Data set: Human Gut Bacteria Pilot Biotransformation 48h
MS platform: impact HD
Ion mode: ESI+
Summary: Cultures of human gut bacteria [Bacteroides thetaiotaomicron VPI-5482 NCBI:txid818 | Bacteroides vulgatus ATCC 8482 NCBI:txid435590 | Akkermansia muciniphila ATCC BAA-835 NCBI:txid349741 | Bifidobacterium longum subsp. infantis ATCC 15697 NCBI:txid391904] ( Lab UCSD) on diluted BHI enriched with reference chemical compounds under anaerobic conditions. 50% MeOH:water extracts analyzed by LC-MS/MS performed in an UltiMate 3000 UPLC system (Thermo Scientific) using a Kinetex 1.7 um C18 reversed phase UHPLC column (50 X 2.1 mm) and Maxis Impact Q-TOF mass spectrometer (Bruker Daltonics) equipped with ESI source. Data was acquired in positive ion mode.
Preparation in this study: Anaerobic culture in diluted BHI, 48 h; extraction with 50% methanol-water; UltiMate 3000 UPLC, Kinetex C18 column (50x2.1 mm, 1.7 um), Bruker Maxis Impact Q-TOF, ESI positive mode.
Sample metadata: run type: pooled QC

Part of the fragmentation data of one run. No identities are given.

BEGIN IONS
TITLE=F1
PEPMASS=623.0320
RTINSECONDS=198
289.943 57
311.082 131
331.955 89
351.960 82
353.955 44
393.970 199
395.964 41
413.978 98
415.971 96
455.985 158
457.982 51
475.995 213
477.990 350
540.006 908
541.007 93
558.018 315
623.032 999
END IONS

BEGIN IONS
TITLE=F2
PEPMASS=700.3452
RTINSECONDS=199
229.153 21
311.080 75
326.215 19
333.063 504
334.066 75
335.061 37
355.045 999
356.049 165
357.050 38
385.045 19
391.204 18
393.187 27
395.167 24
395.204 18
405.014 17
END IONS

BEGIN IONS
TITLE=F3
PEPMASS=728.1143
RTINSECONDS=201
123.941 43
333.063 999
334.067 183
335.078 47
355.044 295
END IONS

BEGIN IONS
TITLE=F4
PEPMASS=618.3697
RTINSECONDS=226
105.070 17
117.070 19
191.085 13
233.132 129
234.136 24
278.190 999
279.194 242
280.196 24
393.971 15
415.971 10
455.987 14
475.992 14
477.990 27
540.006 68
558.014 25
END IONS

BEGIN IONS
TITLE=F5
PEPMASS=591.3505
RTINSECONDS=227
91.054 13
105.070 16
117.070 24
155.086 10
191.085 17
233.132 153
234.136 31
278.190 999
279.194 226
280.198 22
END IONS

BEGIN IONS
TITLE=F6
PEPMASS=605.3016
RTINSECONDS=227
105.068 11
107.967 14
117.069 25
178.077 10
191.087 14
233.133 157
234.138 37
277.176 11
278.191 999
279.194 253
280.196 18
282.916 11
432.848 10
END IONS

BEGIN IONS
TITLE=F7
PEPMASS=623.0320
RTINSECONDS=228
278.190 110
279.194 82
289.941 64
331.953 89
351.960 60
393.970 192
413.977 112
415.971 118
455.986 164
457.984 53
475.994 178
477.988 318
540.005 935
541.009 106
558.016 332
623.032 999
END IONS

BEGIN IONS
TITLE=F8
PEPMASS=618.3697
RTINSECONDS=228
105.070 40
233.132 125
278.190 999
279.194 210
291.938 34
331.953 48
351.957 47
353.957 34
391.975 32
393.970 122
413.977 73
415.973 84
455.989 94
475.992 110
477.989 229
540.005 598
541.006 35
558.016 197
END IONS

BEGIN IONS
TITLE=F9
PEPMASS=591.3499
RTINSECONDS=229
105.069 24
107.966 46
117.068 25
155.089 14
191.088 17
218.112 15
233.133 175
234.135 31
278.191 999
279.196 198
280.198 26
350.102 12
END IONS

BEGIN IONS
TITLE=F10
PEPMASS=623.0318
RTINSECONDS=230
289.943 53
331.954 92
351.959 69
353.956 46
393.969 184
413.977 137
415.971 111
455.988 186
457.983 53
475.993 187
477.990 356
540.005 938
541.008 90
558.015 344
559.018 44
623.031 999
END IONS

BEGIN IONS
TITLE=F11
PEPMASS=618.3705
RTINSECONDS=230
233.135 58
278.190 555
279.193 136
287.948 69
289.942 62
291.936 66
331.954 79
351.959 104
393.969 236
413.973 141
415.970 131
455.986 221
475.991 210
477.987 483
540.005 999
541.005 70
558.016 449
559.021 57
END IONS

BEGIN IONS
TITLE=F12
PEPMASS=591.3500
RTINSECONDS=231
91.054 19
107.966 71
155.086 30
191.080 22
233.130 107
234.135 22
250.902 22
278.190 999
279.194 303
280.196 19
380.108 20
END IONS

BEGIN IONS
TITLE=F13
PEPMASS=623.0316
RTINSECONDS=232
289.942 54
331.953 110
351.961 60
393.970 164
413.977 117
415.973 129
455.988 165
457.982 54
475.995 187
477.991 381
540.006 921
541.010 96
558.017 299
623.032 999
END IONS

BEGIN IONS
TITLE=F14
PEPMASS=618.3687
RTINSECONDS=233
233.133 114
278.190 999
279.193 245
289.942 38
329.959 33
331.953 82
351.957 74
373.963 31
393.970 152
413.979 99
415.972 99
455.989 136
457.981 39
475.993 188
477.987 274
540.005 721
541.007 67
558.016 282
END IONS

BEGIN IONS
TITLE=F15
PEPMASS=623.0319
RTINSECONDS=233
287.946 40
289.943 55
329.960 43
331.953 101
351.962 101
393.970 209
395.967 42
413.975 145
415.971 142
455.987 156
457.983 58
475.993 228
477.989 373
478.985 44
540.006 999
541.007 108
558.016 359
623.032 983
END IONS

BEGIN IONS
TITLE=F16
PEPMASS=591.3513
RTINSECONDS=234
91.055 25
105.069 26
107.966 40
117.070 16
155.087 23
191.087 22
192.947 17
233.135 133
234.135 29
278.191 999
279.195 183
280.195 20
END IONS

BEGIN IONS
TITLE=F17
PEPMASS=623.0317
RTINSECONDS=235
289.943 61
291.939 38
329.958 40
331.953 105
351.960 71
353.957 57
393.971 198
413.977 125
415.973 142
455.987 180
457.985 51
475.994 204
477.989 323
478.987 39
540.005 999
541.009 98
558.016 360
623.032 933
END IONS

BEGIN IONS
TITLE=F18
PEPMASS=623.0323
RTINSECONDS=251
289.944 47
322.105 371
323.108 61
331.954 103
351.959 62
393.971 196
413.976 89
415.974 115
455.986 161
457.983 45
475.993 203
477.990 286
540.007 890
541.008 61
558.016 339
623.032 999
END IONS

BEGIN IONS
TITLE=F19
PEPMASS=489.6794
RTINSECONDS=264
268.097 94
269.100 16
314.086 80
319.099 40
328.103 289
329.104 34
333.114 232
333.345 14
334.114 31
335.107 11
336.122 28
342.118 999
343.121 121
344.116 22
388.107 23
489.680 105
END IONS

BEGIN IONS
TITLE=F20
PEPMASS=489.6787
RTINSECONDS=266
268.098 100
269.104 20
305.081 23
314.086 109
319.099 49
328.102 311
329.107 37
333.113 265
334.118 21
336.122 73
337.122 27
342.118 999
343.122 143
388.108 25
412.103 22
430.115 23
433.091 69
489.681 65
END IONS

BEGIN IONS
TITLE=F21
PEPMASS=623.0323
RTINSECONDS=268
289.943 60
331.954 93
336.122 124
351.961 73
393.970 172
395.963 44
413.976 111
415.973 114
455.989 135
475.994 137
477.989 335
540.006 933
541.007 86
558.016 328
623.032 999
END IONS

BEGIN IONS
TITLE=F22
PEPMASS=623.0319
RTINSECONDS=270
289.943 57
331.954 61
336.120 113
351.961 61
353.953 47
393.971 193
395.968 45
413.976 108
415.974 119
455.987 169
457.983 46
475.993 177
477.989 333
540.006 902
541.009 85
558.015 329
623.032 999
END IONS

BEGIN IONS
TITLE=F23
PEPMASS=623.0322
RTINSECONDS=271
289.943 42
331.954 83
336.122 90
351.962 70
353.955 39
393.971 163
413.976 112
415.972 120
455.988 146
457.987 44
475.995 172
477.988 316
478.987 50
540.006 888
541.011 88
558.016 274
623.032 999
END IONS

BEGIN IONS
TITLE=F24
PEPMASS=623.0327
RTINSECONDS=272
287.946 49
289.943 70
331.955 100
336.122 141
351.960 98
373.966 50
393.972 195
395.966 47
413.976 134
415.972 138
455.986 207
457.985 67
475.993 190
477.989 327
540.006 999
541.009 89
558.015 350
623.032 935
END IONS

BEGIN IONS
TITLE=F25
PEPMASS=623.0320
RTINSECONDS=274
287.949 51
289.942 64
331.953 112
336.121 193
351.960 65
353.955 51
373.967 56
393.972 215
413.978 123
415.972 132
455.988 184
457.983 46
475.994 218
477.990 389
540.006 999
541.008 85
558.017 400
623.032 853
END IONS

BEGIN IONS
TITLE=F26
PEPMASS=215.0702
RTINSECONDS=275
109.099 288
150.969 999
189.549 646
198.553 268
203.563 471
END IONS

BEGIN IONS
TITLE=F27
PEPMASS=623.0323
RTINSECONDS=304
287.946 52
289.942 92
331.954 103
333.950 41
351.958 111
353.956 46
393.971 195
413.976 168
415.971 117
455.988 156
457.985 66
475.992 211
477.989 368
540.006 999
541.008 99
558.018 347
559.020 42
623.031 988
END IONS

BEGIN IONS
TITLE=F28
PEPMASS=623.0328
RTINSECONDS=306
289.944 47
291.938 46
331.955 101
351.961 73
353.957 57
393.970 220
413.978 133
415.971 117
455.986 171
457.986 42
475.993 202
477.989 365
478.987 46
540.005 989
541.008 96
558.015 386
623.031 999
END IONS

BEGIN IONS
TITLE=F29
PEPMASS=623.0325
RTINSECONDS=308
287.947 42
289.944 47
291.938 44
331.955 91
351.960 78
373.964 49
393.971 200
413.977 150
415.973 111
455.988 156
457.980 78
475.993 231
477.989 370
540.007 930
541.006 105
558.016 322
559.021 47
623.032 999
END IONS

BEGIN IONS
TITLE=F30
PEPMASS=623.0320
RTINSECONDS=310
289.942 61
290.927 49
331.954 91
351.960 84
353.955 51
393.971 174
413.977 157
415.973 139
455.986 169
457.982 50
475.992 213
477.990 375
478.986 55
540.007 999
541.010 124
558.017 339
623.031 983
END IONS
